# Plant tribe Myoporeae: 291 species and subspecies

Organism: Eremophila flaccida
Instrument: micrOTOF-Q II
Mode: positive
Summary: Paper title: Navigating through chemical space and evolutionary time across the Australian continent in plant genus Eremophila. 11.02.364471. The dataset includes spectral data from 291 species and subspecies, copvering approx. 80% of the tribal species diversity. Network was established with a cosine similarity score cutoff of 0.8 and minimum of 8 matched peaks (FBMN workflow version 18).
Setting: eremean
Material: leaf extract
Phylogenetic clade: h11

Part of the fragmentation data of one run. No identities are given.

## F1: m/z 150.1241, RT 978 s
strong (>30%): 107.085 93.070 91.055 81.070 79.053 77.038
medium (5-30%): 121.104 119.086 108.088 105.070 95.086 94.075 92.059 80.055 78.046 69.069 67.053 65.038
weak (<5%): 106.076 65.060

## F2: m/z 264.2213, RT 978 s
strong (>30%): 149.132 121.102 81.071
medium (5-30%): 205.195 161.133 149.093 135.117 123.119 122.105 109.104 107.086 95.084 93.071 83.084 79.054 60.045

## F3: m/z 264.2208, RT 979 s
strong (>30%): 121.101 81.069
medium (5-30%): 205.195 149.132 135.117 123.119 109.100 107.087 97.103 95.086 93.071 79.056 60.043
weak (<5%): 163.139 123.080 122.108 95.126 91.053 83.078

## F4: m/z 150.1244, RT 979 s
strong (>30%): 107.085 93.071 91.054 81.070 79.054 77.039
medium (5-30%): 147.112 121.103 119.085 119.056 108.092 105.070 105.046 95.086 94.073 92.059 82.072 80.059 78.044 69.068 67.053 65.039

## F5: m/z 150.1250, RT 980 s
strong (>30%): 107.085 105.069 93.070 91.054 81.070 79.055 77.037
medium (5-30%): 121.104 119.085 95.085 95.046 94.071 92.061 78.047 69.070 67.054 65.038
weak (<5%): 83.082 82.075

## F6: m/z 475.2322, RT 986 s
strong (>30%): 335.127 231.065
medium (5-30%): 336.131 309.099 257.077 249.097 232.075 217.191 201.163 107.083
weak (<5%): 337.131 255.065 165.016

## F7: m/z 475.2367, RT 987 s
strong (>30%): 335.129 231.064
medium (5-30%): 457.325 387.355 336.129 269.083 247.086 232.061 205.156 201.174 133.096 125.111 109.101 95.092

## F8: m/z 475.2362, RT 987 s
strong (>30%): 335.129 231.065
medium (5-30%): 336.135 285.081 269.085 232.069 231.206 203.178 177.068 165.025 159.120 151.106 109.103 101.074

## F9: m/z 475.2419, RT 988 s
strong (>30%): 335.131 231.065
medium (5-30%): 336.136 269.082 257.123 257.077 232.067 173.132 165.043 107.084
weak (<5%): 439.734 303.113 285.098 268.187

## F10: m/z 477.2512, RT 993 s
strong (>30%): 257.079 203.180
medium (5-30%): 258.085 204.181 175.149 153.015 147.119 123.119 107.086 95.086
weak (<5%): 459.249 269.084 256.100 134.110 109.102 105.081 81.070

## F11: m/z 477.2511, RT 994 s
strong (>30%): 257.082 203.179
medium (5-30%): 459.270 258.094 204.185 175.148 161.135 147.116 109.101 107.083 95.085 81.068
weak (<5%): 460.254 392.693 259.088 235.229 221.185 133.100 123.120 121.099 105.067 93.071

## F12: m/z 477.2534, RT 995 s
strong (>30%): 257.081 203.179
medium (5-30%): 258.089 204.185 161.133 147.115 109.102 107.085 105.077 95.088
weak (<5%): 460.254 459.245 269.076 259.083 176.151 175.148 133.102 131.049 123.114 121.102 93.068 81.068
